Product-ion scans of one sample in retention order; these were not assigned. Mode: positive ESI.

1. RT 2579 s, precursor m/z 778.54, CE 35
strong (>30%): 500.29 518.33 657.49 666.14 700.52 760.48
medium (5-30%): 454.33 635.82 656.56 742.61

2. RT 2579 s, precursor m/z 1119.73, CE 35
strong (>30%): 719.94 777.32 782.27 853.58 890.88 920.99 1008.62 1076.71 1091.56 1101.29

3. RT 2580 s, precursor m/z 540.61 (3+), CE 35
strong (>30%): 327.25 441.54 522.52 523.62
medium (5-30%): 218.90 299.21 407.45 512.23 525.09 712.90

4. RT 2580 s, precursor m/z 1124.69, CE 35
strong (>30%): 1065.70 1066.64
medium (5-30%): 994.59 995.71 1105.66 1106.62
weak (<5%): 1037.62 1038.62 1095.68 1096.68

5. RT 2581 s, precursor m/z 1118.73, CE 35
strong (>30%): 672.49 781.84 906.24 948.94 960.34 987.67 1100.61
medium (5-30%): 586.62 720.45 1091.91

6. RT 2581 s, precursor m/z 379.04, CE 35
strong (>30%): 310.15 311.04

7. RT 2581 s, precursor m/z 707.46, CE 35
strong (>30%): 595.48
medium (5-30%): 521.45 609.34 613.55
weak (<5%): 539.57 559.58 577.52 675.44

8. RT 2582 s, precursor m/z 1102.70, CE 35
strong (>30%): 665.31 666.28 1084.67
medium (5-30%): 485.28 486.30 647.31 648.28 1043.46 1044.49 1083.71

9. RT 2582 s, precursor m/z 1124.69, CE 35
strong (>30%): 1065.68 1066.62
medium (5-30%): 994.60 995.62 1105.69 1106.62
weak (<5%): 863.46 1037.67 1038.77 1096.66

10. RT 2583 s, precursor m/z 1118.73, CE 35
strong (>30%): 795.30 850.79 956.59 962.77 1047.78 1075.22 1091.61
medium (5-30%): 644.62 750.58 876.45

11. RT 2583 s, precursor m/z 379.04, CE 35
strong (>30%): 310.00 310.96

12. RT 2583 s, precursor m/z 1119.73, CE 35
strong (>30%): 438.49 876.34 877.51 878.71 989.31 1009.23 1062.10 1091.88
medium (5-30%): 722.50 1016.56

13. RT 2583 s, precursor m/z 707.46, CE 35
strong (>30%): 595.46
medium (5-30%): 577.63 613.63
weak (<5%): 411.58 503.29 539.34 609.48 675.46 689.29

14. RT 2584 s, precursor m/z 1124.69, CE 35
strong (>30%): 1065.67 1066.68
medium (5-30%): 994.63 995.73 1105.69 1106.68
weak (<5%): 1037.68 1038.65 1095.70 1096.81

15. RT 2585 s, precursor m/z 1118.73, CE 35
strong (>30%): 524.40 663.44 712.60 905.95 909.62 956.35 962.58 1075.60 1091.03 1091.72

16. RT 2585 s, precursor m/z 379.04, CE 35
strong (>30%): 310.01 310.96

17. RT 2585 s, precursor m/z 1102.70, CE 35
strong (>30%): 665.25 666.37
medium (5-30%): 485.26 486.27 607.31 647.39 648.44 1043.43 1083.55 1084.58

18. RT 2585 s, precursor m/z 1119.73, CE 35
strong (>30%): 525.42 736.69 753.43 817.16 949.08 981.61 994.54 1009.47 1062.06 1091.89

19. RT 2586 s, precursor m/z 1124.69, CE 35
strong (>30%): 1065.63 1066.60
medium (5-30%): 994.53 995.71 1105.66 1106.70
weak (<5%): 1037.63 1038.73 1095.71 1096.73

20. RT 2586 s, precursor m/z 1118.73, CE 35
strong (>30%): 1091.86
medium (5-30%): 668.39 681.07 746.34 782.55 840.46 867.69 900.07 1060.59 1090.55

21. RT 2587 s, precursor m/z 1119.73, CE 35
strong (>30%): 547.08 796.71 876.90 947.24 948.59 1061.30 1091.62
medium (5-30%): 946.52 1075.58 1101.39

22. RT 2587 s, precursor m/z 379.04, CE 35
strong (>30%): 309.97 310.98

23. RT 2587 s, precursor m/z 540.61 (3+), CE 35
strong (>30%): 344.23 345.50 366.36 398.84 439.14 468.20 485.26 497.86 523.17 736.48

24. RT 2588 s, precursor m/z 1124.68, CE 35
strong (>30%): 1065.68 1066.65
medium (5-30%): 994.57 995.65 1105.70 1106.68
weak (<5%): 1037.65 1038.63 1095.69 1096.73

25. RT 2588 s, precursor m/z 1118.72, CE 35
strong (>30%): 783.49 953.32 1005.80 1075.52 1089.66 1090.81 1091.66 1099.21 1100.27
medium (5-30%): 1047.81

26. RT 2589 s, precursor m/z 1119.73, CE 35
strong (>30%): 588.48 631.21 720.00 722.55 799.56 896.54 1075.99 1091.75 1092.64 1101.63

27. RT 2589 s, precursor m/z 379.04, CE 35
strong (>30%): 309.95 310.97

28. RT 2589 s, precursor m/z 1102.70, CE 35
strong (>30%): 647.28 665.31 666.37 1084.65
medium (5-30%): 485.31 486.26 648.22 892.41 1044.37 1083.73

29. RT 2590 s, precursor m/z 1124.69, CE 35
strong (>30%): 1065.66 1066.61
medium (5-30%): 994.63 995.63 1105.69 1106.64
weak (<5%): 1037.73 1038.65 1095.69 1096.71

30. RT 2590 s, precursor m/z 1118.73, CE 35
strong (>30%): 576.99 763.52 817.53 880.36 916.35 956.56 987.63 1021.62 1090.71 1100.49

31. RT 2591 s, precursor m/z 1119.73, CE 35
strong (>30%): 632.32 697.05 753.26 866.51 896.59 942.57 1033.67 1076.01 1089.79 1091.84

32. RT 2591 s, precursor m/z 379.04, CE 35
strong (>30%): 310.06 311.08

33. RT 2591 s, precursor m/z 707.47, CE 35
strong (>30%): 595.46
medium (5-30%): 521.50 609.13 613.64
weak (<5%): 485.32 503.64 539.49 594.49 688.61

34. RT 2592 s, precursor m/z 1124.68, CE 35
strong (>30%): 1065.70 1066.64
medium (5-30%): 994.65 995.61 1105.71 1106.68
weak (<5%): 1037.63 1038.69 1095.65 1096.71

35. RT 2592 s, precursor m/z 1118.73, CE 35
strong (>30%): 654.72 690.59 729.20 874.43 892.21 920.94 962.45 1008.72 1091.63

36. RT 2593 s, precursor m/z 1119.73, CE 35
strong (>30%): 519.26 537.15 837.61 932.67 962.63 973.89 1008.93 1076.53 1091.65 1092.92

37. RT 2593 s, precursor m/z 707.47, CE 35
strong (>30%): 595.54
medium (5-30%): 613.66
weak (<5%): 539.09 577.55 587.62 609.51 675.53 689.49

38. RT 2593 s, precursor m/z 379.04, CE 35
strong (>30%): 310.03 310.98

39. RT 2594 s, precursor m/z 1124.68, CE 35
strong (>30%): 1065.72 1066.65
medium (5-30%): 994.57 995.69 1105.71 1106.70
weak (<5%): 1037.66 1038.64 1095.67 1096.67

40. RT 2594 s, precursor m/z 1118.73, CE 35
strong (>30%): 459.52 524.32 822.95 910.79 962.23 1008.54 1047.04 1075.68 1100.42
medium (5-30%): 1101.65

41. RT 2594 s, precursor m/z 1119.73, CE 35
strong (>30%): 602.44 651.39 773.65 777.04 895.28 976.47 1075.65 1091.60 1092.74
medium (5-30%): 747.43

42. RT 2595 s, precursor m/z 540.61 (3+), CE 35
strong (>30%): 736.10 736.81
medium (5-30%): 313.39 366.21 375.31 476.26 491.29 497.51 509.87 524.01

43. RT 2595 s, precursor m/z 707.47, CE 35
strong (>30%): 595.57
medium (5-30%): 577.53 609.45 613.46
weak (<5%): 341.38 467.46 559.21 594.50 675.05 689.17

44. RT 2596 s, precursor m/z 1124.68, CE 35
strong (>30%): 1065.64 1066.62
medium (5-30%): 994.55 995.62 1105.68 1106.66
weak (<5%): 1037.71 1038.66 1095.62 1096.74

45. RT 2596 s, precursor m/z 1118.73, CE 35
strong (>30%): 640.34 641.73 792.36 1008.54 1091.81
medium (5-30%): 702.44 990.88

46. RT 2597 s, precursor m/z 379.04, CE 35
strong (>30%): 309.91 310.95

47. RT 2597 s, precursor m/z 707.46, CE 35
strong (>30%): 595.46
medium (5-30%): 609.40 613.64
weak (<5%): 439.62 521.48 539.51 559.36

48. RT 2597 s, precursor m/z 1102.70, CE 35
strong (>30%): 665.29 666.37 1084.54
medium (5-30%): 485.32 486.23 607.25 647.24 648.27 1044.39 1083.49

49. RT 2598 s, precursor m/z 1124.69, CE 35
strong (>30%): 1065.64 1066.65
medium (5-30%): 994.58 995.64 1105.71 1106.65
weak (<5%): 863.53 1037.69 1095.66 1096.62

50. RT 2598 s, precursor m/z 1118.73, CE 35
strong (>30%): 486.21 573.48 701.53 764.66 971.68 979.49 984.58 1070.60 1091.91 1101.57

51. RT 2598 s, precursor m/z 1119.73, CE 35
strong (>30%): 777.45 833.80 862.34 947.46 948.62 967.69 1005.27 1009.05 1075.61 1091.63

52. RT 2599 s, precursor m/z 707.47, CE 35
strong (>30%): 595.42
medium (5-30%): 559.34 587.48 613.45 675.28 689.32
weak (<5%): 233.31 521.55 577.43 609.46

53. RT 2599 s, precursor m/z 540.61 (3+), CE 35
strong (>30%): 171.26 219.17 241.35 327.33 360.23 363.38 482.26 495.91 522.85 665.90

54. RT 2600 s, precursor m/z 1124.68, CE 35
strong (>30%): 1065.65 1066.63
medium (5-30%): 994.62 995.62 1105.66 1106.65
weak (<5%): 1037.63 1038.64 1095.65 1096.62

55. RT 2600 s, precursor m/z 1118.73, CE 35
strong (>30%): 463.24 602.63 610.49 620.79 736.66 765.55 896.46 961.78 1007.83 1091.53

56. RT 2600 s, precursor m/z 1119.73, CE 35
strong (>30%): 588.47 654.62 877.66 948.66 976.34 1008.75 1033.61 1075.74 1090.75 1091.70

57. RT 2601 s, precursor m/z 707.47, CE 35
strong (>30%): 595.53
medium (5-30%): 577.47 613.42
weak (<5%): 317.45 521.52 539.51 587.49 609.47 675.49

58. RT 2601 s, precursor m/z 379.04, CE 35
strong (>30%): 311.00
medium (5-30%): 310.01

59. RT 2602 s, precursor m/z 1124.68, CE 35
strong (>30%): 1065.71 1066.64
medium (5-30%): 994.60 995.69 1105.71 1106.72
weak (<5%): 863.63 1037.73 1095.63 1096.73

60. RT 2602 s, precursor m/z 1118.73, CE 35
strong (>30%): 610.64 722.52 738.11 994.47 1008.67 1031.43 1068.65 1071.99
medium (5-30%): 879.85 907.38

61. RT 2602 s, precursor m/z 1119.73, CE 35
strong (>30%): 780.59 821.43 829.67 837.87 993.22 1091.61
medium (5-30%): 763.03 766.33 925.79 1082.87

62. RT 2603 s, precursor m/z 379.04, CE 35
strong (>30%): 310.97
medium (5-30%): 309.96

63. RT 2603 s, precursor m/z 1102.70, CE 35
strong (>30%): 665.30 666.34 1084.59
medium (5-30%): 485.28 486.24 647.25 648.26 1043.45 1044.43 1083.60

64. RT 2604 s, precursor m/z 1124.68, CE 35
strong (>30%): 1065.63 1066.62
medium (5-30%): 994.54 995.59 1105.66 1106.66
weak (<5%): 1037.66 1038.69 1095.59 1096.62

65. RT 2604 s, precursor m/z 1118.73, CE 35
strong (>30%): 609.24 892.17 896.49 956.70 962.47 995.09 1008.37 1013.45 1074.96 1091.62

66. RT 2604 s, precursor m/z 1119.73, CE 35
strong (>30%): 1075.65 1091.69
medium (5-30%): 618.43 777.35 833.76 901.85 962.61 1008.78 1034.17 1092.96

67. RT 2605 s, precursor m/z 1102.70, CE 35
strong (>30%): 665.31 666.39
medium (5-30%): 485.34 486.32 647.25 648.29 892.52 1043.49 1083.67 1084.66

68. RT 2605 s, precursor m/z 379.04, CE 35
strong (>30%): 309.93 310.92

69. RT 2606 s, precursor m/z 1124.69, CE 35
strong (>30%): 1065.70 1066.66
medium (5-30%): 994.69 995.67 1105.73 1106.65
weak (<5%): 1037.76 1038.71 1095.64 1096.77

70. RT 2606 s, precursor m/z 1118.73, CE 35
strong (>30%): 638.51 666.54 668.46 768.04 879.41 962.95 976.97 989.83 1023.69 1091.66

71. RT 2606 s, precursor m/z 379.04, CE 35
strong (>30%): 310.00 310.98

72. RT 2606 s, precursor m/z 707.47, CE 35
strong (>30%): 595.48
medium (5-30%): 577.55 594.75 613.64 689.53
weak (<5%): 521.57 539.33 587.50 609.48 675.70

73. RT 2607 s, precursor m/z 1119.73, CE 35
strong (>30%): 483.57 829.78 892.27 916.52 963.66 1075.78 1091.56
medium (5-30%): 385.23 722.43 1008.84

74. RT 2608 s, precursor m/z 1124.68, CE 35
strong (>30%): 1065.69 1066.66
medium (5-30%): 994.61 995.65 1105.69 1106.65
weak (<5%): 1037.70 1038.68 1095.59 1096.75

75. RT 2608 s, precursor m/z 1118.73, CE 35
strong (>30%): 777.24 781.96 888.56 936.76 956.31 962.44 1060.28 1089.57 1091.84 1100.72

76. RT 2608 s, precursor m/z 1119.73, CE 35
strong (>30%): 653.55 948.59 962.81 1075.74 1091.20 1091.99
medium (5-30%): 588.42 876.53 911.18 985.67

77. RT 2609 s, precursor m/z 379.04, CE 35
strong (>30%): 309.96 310.96

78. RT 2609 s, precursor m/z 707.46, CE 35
strong (>30%): 595.53
medium (5-30%): 577.46 594.63 613.60
weak (<5%): 503.48 521.32 539.44 587.64 609.63 689.51

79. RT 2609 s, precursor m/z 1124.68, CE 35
strong (>30%): 1065.64 1066.65
medium (5-30%): 994.53 995.66 1105.65 1106.63
weak (<5%): 1037.70 1038.65 1095.56 1096.70

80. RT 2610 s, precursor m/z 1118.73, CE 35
strong (>30%): 666.09 753.60 828.65 865.84 877.48 925.00 938.68 1009.12 1086.65 1091.50

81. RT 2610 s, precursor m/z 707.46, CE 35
strong (>30%): 595.61
medium (5-30%): 521.44 577.54 594.89 609.54 613.50
weak (<5%): 368.90 539.53 593.93 689.29

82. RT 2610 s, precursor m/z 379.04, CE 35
strong (>30%): 310.17 311.00

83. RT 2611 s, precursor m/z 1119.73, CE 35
strong (>30%): 732.68 785.47 940.23 962.21 980.30 1005.61 1008.79 1074.47 1075.69 1091.72

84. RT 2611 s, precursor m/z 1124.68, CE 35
strong (>30%): 1065.65 1066.64
medium (5-30%): 994.57 995.59 1105.65 1106.64
weak (<5%): 1037.74 1038.68 1095.57 1096.72

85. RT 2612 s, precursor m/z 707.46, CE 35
strong (>30%): 595.56
medium (5-30%): 521.50 539.70 594.93 609.43 613.58
weak (<5%): 503.36 577.39 587.78 689.51

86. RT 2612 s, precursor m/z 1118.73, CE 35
strong (>30%): 633.79 641.15 681.42 736.53 783.47 887.65 960.41 1090.57 1091.57 1100.21

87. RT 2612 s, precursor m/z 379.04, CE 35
strong (>30%): 310.01 310.97

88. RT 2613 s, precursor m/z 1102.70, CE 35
strong (>30%): 648.39 665.24 666.33 1044.50 1084.58
medium (5-30%): 485.30 486.32 607.25 647.29 892.38

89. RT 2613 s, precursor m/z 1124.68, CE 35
strong (>30%): 1065.65 1066.64
medium (5-30%): 994.58 995.62 1105.66 1106.66
weak (<5%): 1037.65 1038.64 1095.69 1096.73

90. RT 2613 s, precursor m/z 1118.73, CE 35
strong (>30%): 690.68 781.51 795.67 867.02 962.62 980.71 1073.71 1092.08
medium (5-30%): 447.17 1090.49

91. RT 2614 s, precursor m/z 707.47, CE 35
strong (>30%): 595.53
medium (5-30%): 521.54 609.46 613.47
weak (<5%): 539.54 559.60 577.51 689.52

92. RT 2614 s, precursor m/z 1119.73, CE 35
strong (>30%): 654.48 722.62 799.57 833.49 962.38 999.98 1006.76 1008.41 1061.65 1091.68

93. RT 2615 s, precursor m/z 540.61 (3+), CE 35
strong (>30%): 249.49 309.38 341.71 393.28 442.29 486.11 522.41 523.53 735.47 736.47

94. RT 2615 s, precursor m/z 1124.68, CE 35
strong (>30%): 1065.69 1066.66
medium (5-30%): 994.63 995.71 1105.69 1106.68
weak (<5%): 863.54 1038.65 1095.62 1096.76

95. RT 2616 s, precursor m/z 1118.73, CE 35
strong (>30%): 745.60 789.45 827.38 920.56 957.18 1007.93 1008.70 1075.61 1089.73 1091.86

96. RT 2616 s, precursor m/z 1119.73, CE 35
strong (>30%): 401.58 551.17 588.26 866.19 896.27 906.76 961.73 962.79 1091.57 1092.86

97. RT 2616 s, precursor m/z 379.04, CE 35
strong (>30%): 309.97 310.96

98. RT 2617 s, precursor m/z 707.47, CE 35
strong (>30%): 595.43
medium (5-30%): 521.52 613.59
weak (<5%): 539.37 577.45 587.48 609.38

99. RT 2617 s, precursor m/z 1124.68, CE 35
strong (>30%): 1065.67 1066.65
medium (5-30%): 994.65 995.65 1105.71 1106.65
weak (<5%): 1037.64 1038.66 1095.63 1096.73

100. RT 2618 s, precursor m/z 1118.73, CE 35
strong (>30%): 564.07 646.46 763.59 837.53 906.81 994.19 1008.74 1047.48 1090.64 1091.73

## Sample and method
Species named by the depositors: Brassica oleracea var. capitata
Mass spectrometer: LTQ-FT (Thermo Fisher Scientific)
Run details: cultivar: YR Seisyun; organism: Brassica oleracea var. capitata; tissue: leaf; treatment: 6t compost
Study: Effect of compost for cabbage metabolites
